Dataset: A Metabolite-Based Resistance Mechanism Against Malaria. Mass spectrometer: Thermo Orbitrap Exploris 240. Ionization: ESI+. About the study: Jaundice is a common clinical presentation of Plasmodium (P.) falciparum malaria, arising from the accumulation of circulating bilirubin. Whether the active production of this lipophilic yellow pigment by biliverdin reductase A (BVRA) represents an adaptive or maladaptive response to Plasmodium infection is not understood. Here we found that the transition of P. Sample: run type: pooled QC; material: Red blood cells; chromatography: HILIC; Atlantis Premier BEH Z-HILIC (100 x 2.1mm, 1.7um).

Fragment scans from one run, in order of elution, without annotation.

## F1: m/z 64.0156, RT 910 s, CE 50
40.245,87.5
40.439,90.9
40.498,86.1
40.555,100.0
45.046,92.2
46.617,84.2
48.116,84.8
60.981,89.4
61.048,87.1
61.190,87.0

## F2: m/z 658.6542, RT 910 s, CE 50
70.065,100.0
83.109,40.1
84.081,52.3
86.097,70.1
110.072,70.1
334.174,41.4

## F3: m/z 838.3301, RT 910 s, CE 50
110.071,100.0
120.081,73.9
129.103,55.1
208.217,36.4
243.952,40.6
530.529,48.1

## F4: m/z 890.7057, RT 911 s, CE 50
524.249,33.1
553.310,42.5
637.336,29.8
654.356,100.0
655.360,43.5
749.439,33.6
767.441,98.3
768.444,37.8
813.422,27.7
866.512,38.5

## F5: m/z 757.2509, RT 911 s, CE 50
449.250,55.9
654.359,100.0

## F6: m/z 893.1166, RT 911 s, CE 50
417.910,55.2
536.710,61.2
553.308,53.1
654.360,79.2
749.450,56.0
767.453,100.0

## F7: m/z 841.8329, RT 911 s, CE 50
466.282,30.8
467.190,58.3
553.310,44.9
654.354,100.0
655.361,52.9
767.443,78.4
768.449,59.2
772.422,33.4
772.926,33.8
820.485,51.3

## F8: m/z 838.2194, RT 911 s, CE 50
110.072,100.0
181.815,36.1
237.137,40.9
347.079,39.6
357.289,42.0
369.289,38.2
599.620,46.2

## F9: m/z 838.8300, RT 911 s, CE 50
110.071,100.0
120.081,40.2
135.012,26.4
473.024,29.1
560.742,28.1

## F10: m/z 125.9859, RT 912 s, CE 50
43.275,50.7
49.876,60.1
53.128,57.0
74.425,64.6
84.960,87.0
108.044,100.0

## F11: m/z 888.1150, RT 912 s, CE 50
110.072,100.0
119.900,27.4
129.102,39.1
137.691,28.1
228.430,30.6
252.685,26.9

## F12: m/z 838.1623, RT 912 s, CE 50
110.071,100.0
313.211,54.9
353.871,48.9
642.352,62.6

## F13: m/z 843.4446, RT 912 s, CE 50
494.959,45.4
654.359,100.0
767.453,91.3

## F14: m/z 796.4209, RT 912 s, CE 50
553.312,66.7
638.619,47.2
654.362,100.0
767.448,62.4
768.444,61.4

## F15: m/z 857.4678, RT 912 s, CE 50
661.408,95.1
785.697,100.0

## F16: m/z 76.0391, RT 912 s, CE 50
42.981,43.3
45.478,52.1
50.863,45.9
76.039,100.0

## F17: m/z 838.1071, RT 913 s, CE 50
110.071,100.0
245.846,57.0
251.810,55.6
455.158,55.9
519.740,68.2
752.870,63.9

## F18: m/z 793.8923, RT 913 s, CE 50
84.081,100.0
110.071,87.5
171.009,68.0
617.909,77.9

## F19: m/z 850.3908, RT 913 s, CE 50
934.074,61.0
1797.313,78.5
2255.109,83.8
2619.333,80.1
5312.919,100.0

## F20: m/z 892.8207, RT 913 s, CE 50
518.258,49.4
654.366,64.4
858.465,43.7
892.829,100.0

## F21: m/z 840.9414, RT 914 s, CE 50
467.187,40.8
553.309,49.0
654.362,100.0
655.353,36.0
693.387,31.4
749.437,40.8
750.432,31.5
767.446,83.3
768.452,33.7
772.431,36.7

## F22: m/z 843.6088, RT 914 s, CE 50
518.441,86.1
654.361,100.0
699.414,94.4
777.081,86.0

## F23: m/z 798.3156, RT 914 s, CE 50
401.994,81.5
470.267,100.0
668.223,95.1

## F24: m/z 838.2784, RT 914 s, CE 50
106.041,28.5
110.071,100.0
129.103,47.4
432.408,32.7
555.552,30.7

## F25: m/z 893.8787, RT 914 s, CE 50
416.813,70.4
508.292,60.4
767.449,100.0

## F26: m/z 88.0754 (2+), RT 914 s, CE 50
43.018,22.2
44.049,11.2
70.065,75.8
79.085,9.7
88.076,100.0

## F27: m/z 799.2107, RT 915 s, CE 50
441.211,56.3
767.439,100.0

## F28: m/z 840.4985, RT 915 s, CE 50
467.190,46.6
554.286,37.8
654.358,100.0
767.438,74.7

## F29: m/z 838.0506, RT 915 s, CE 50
110.071,100.0
189.764,44.0
210.010,42.1

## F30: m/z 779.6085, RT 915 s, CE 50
759.249,100.0

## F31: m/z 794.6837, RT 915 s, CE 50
110.071,100.0
306.377,55.8
528.853,50.8

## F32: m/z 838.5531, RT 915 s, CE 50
110.071,100.0
120.081,41.1
129.103,42.3
194.801,36.6
354.338,40.7
539.740,36.8
623.787,38.6

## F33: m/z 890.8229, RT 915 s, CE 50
553.309,56.8
637.332,34.0
654.358,95.7
655.364,42.5
749.446,37.2
767.440,100.0
768.450,53.1
772.432,38.1
820.486,37.7
866.506,45.9

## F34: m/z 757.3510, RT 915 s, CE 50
466.275,50.1
654.362,100.0

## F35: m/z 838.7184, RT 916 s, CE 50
110.072,100.0
120.081,44.9
129.103,38.5
389.151,28.0
506.961,28.7

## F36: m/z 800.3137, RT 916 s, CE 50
440.913,91.7
461.475,100.0
478.284,77.1
479.034,83.9
490.603,80.3
602.606,82.0
606.424,82.5
639.317,76.4
653.317,82.3
684.384,90.5

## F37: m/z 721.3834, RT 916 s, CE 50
693.390,100.0

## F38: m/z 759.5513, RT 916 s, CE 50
759.408,100.0
775.215,52.4
866.465,48.7
1835.682,51.6

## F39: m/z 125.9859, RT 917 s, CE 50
63.074,41.1
108.044,100.0

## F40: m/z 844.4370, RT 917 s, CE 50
524.243,75.7
552.263,81.8
567.307,76.5
767.452,100.0

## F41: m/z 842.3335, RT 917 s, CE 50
402.742,86.9
432.853,100.0
736.869,95.9

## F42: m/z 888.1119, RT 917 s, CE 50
110.071,100.0
120.081,37.4
129.102,34.2
133.839,26.0
359.264,32.5
412.120,29.6

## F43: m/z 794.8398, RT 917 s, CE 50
87.750,50.7
110.071,100.0
170.349,47.2
183.227,54.2
338.618,51.8
729.558,58.8

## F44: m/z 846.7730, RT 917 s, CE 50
468.900,99.1
484.783,94.5
540.578,96.1
705.502,100.0

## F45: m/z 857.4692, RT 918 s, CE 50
618.724,100.0

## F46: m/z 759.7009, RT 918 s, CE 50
533.467,72.4
636.834,92.6
654.366,76.7
757.802,100.0

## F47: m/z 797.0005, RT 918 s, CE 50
467.186,43.8
538.222,41.7
553.310,44.6
654.356,90.4
655.362,32.6
693.365,33.8
749.438,35.1
767.440,100.0
772.424,30.7
772.924,33.0

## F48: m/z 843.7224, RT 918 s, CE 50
434.399,55.1
467.192,56.6
566.301,64.3
634.710,43.4
654.360,100.0
767.445,94.1
768.440,45.4
820.498,58.3

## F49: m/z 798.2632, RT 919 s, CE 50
414.773,59.7
779.420,100.0

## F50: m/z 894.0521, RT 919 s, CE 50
531.322,69.9
636.376,73.8
654.357,72.1
767.453,100.0

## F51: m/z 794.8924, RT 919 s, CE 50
84.080,75.7
93.074,93.5
120.081,100.0
181.912,77.0

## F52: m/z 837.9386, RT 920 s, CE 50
92.556,49.0
110.071,100.0
113.934,51.2
128.219,50.8
158.521,49.7
360.551,59.4

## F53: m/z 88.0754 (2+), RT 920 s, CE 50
42.791,7.9
43.018,9.3
50.595,7.8
57.216,7.8
57.697,10.4
70.061,8.7
70.065,54.3
88.076,100.0
101.166,8.1
173.762,9.2

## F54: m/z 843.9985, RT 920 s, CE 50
654.356,87.9
655.360,59.9
767.438,100.0
829.449,55.3

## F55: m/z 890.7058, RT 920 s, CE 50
553.312,46.7
554.289,32.8
654.359,100.0
655.361,34.4
656.368,31.4
767.437,97.0
768.441,50.0
772.427,37.2
775.437,28.0
866.507,39.0

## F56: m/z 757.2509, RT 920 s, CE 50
538.232,40.6
553.307,36.1
636.847,44.4
654.361,100.0
708.333,44.6

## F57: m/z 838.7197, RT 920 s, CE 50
422.864,100.0
446.270,87.0
477.249,70.4
524.296,71.3
588.957,83.1
628.378,81.7
647.753,76.5
735.090,82.8
785.647,74.4
805.237,78.3

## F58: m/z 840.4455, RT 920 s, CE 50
428.246,43.2
524.246,47.2
553.317,69.3
654.358,100.0
765.410,41.9
767.449,88.3
781.201,41.7
828.972,45.0

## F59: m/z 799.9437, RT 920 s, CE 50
654.361,100.0

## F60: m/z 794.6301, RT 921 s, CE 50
620.473,100.0

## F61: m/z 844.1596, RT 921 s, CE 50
654.363,69.5
767.439,100.0
839.499,58.3

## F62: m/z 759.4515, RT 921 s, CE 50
654.360,75.8
679.049,56.1
721.136,53.8
754.720,100.0

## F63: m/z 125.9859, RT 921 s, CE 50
68.481,35.0
73.480,30.3
74.332,36.1
84.960,78.6
108.045,100.0

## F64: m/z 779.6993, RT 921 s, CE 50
802.077,89.9
974.735,86.1
3171.302,100.0

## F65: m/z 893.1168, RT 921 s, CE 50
476.257,44.1
565.356,46.5
654.358,66.7
767.441,100.0
768.441,56.3
855.327,56.8
887.956,52.7

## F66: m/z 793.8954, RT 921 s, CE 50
456.312,100.0

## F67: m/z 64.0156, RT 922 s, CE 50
48.851,99.2
50.535,100.0

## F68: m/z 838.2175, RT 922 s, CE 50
110.071,76.7
120.080,100.0
221.626,63.1
228.427,89.7

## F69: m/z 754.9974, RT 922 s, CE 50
109.656,98.4
176.175,100.0
684.245,95.0

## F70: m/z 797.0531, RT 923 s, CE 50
467.187,33.6
538.223,36.4
553.308,48.7
637.331,37.7
654.356,100.0
656.369,33.0
767.443,80.5
768.441,28.9
772.415,41.5
773.428,30.7

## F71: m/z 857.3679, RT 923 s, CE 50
408.704,100.0

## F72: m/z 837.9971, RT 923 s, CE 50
110.072,100.0
120.082,43.5
129.103,28.3
184.826,26.4
672.152,31.4

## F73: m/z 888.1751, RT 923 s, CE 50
110.071,100.0
120.081,42.2
129.103,52.4
676.278,23.4

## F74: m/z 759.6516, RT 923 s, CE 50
474.148,83.7
538.223,89.3
690.697,89.8
726.371,97.5
750.879,100.0

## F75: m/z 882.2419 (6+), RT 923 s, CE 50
366.259,78.8
701.898,86.6
879.602,96.1
3079.325,100.0

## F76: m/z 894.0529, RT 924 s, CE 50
654.359,100.0
827.967,79.5

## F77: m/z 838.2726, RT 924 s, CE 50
110.071,100.0
120.080,73.5
129.102,60.5
133.077,46.5
260.755,42.6

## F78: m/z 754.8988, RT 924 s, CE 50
99.763,100.0
120.433,86.3
145.277,86.9
287.210,92.2
747.749,97.1

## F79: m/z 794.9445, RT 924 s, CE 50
440.496,100.0

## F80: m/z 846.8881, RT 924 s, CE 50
420.128,98.6
554.421,100.0

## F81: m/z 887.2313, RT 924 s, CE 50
110.071,100.0
120.081,44.2
129.102,34.9
238.298,27.0
266.269,27.6

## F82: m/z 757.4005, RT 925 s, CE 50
553.306,40.4
637.324,40.6
654.360,100.0
655.367,43.1
693.376,38.8
726.390,54.5
749.413,44.0

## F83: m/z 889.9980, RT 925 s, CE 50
417.212,44.1
524.241,40.4
614.727,37.3
637.314,45.6
654.361,100.0
693.382,40.9
750.437,47.2
767.447,59.8
772.428,48.4
830.802,44.8

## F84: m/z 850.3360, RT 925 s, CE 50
806.163,100.0

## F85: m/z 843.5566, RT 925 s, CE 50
420.256,57.4
467.200,63.7
553.305,72.6
637.320,62.1
654.355,100.0
767.440,71.9
820.490,59.0

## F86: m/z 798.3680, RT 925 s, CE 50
654.361,100.0

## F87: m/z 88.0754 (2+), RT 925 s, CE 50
43.018,18.4
48.481,9.2
60.574,10.7
70.065,56.8
88.076,100.0

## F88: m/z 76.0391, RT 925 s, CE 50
42.793,79.8
67.298,100.0

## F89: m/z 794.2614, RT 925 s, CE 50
84.081,65.0
110.071,100.0
120.081,52.1
250.910,49.3
359.880,42.2

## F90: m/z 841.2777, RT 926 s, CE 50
467.191,29.2
538.228,28.6
553.308,49.4
637.330,29.2
654.357,95.0
655.360,29.6
749.439,28.8
767.438,100.0
768.445,33.6
772.424,29.6

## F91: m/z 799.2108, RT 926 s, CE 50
553.305,82.6
654.356,66.5
720.378,67.1
767.444,100.0

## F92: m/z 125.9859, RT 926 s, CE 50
58.406,38.2
84.960,69.5
108.044,100.0
122.378,42.0

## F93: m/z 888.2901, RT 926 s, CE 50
110.071,100.0
120.080,28.6
129.102,37.0
591.356,21.5

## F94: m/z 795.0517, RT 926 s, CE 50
110.071,100.0
112.414,65.2
127.558,71.2
137.271,69.2
157.262,69.3
228.433,68.1
244.189,62.5
299.710,61.4

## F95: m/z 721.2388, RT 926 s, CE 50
467.191,87.9
553.309,100.0

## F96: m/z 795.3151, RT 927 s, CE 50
352.394,100.0
370.006,99.6
378.236,98.0
386.312,81.9
503.514,84.3
792.034,88.1

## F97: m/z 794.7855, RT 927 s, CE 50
84.081,56.6
104.053,46.7
110.071,100.0
168.069,48.3
245.093,46.8
327.835,47.9
367.320,51.0
575.457,55.5

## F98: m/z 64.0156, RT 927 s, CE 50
41.163,64.1
47.273,72.4
50.776,100.0

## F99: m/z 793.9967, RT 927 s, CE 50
84.080,74.2
95.180,64.3
110.071,100.0
111.384,68.0
154.281,73.4
391.792,65.5

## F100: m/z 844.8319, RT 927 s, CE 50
555.302,100.0
608.126,85.1
838.419,91.0
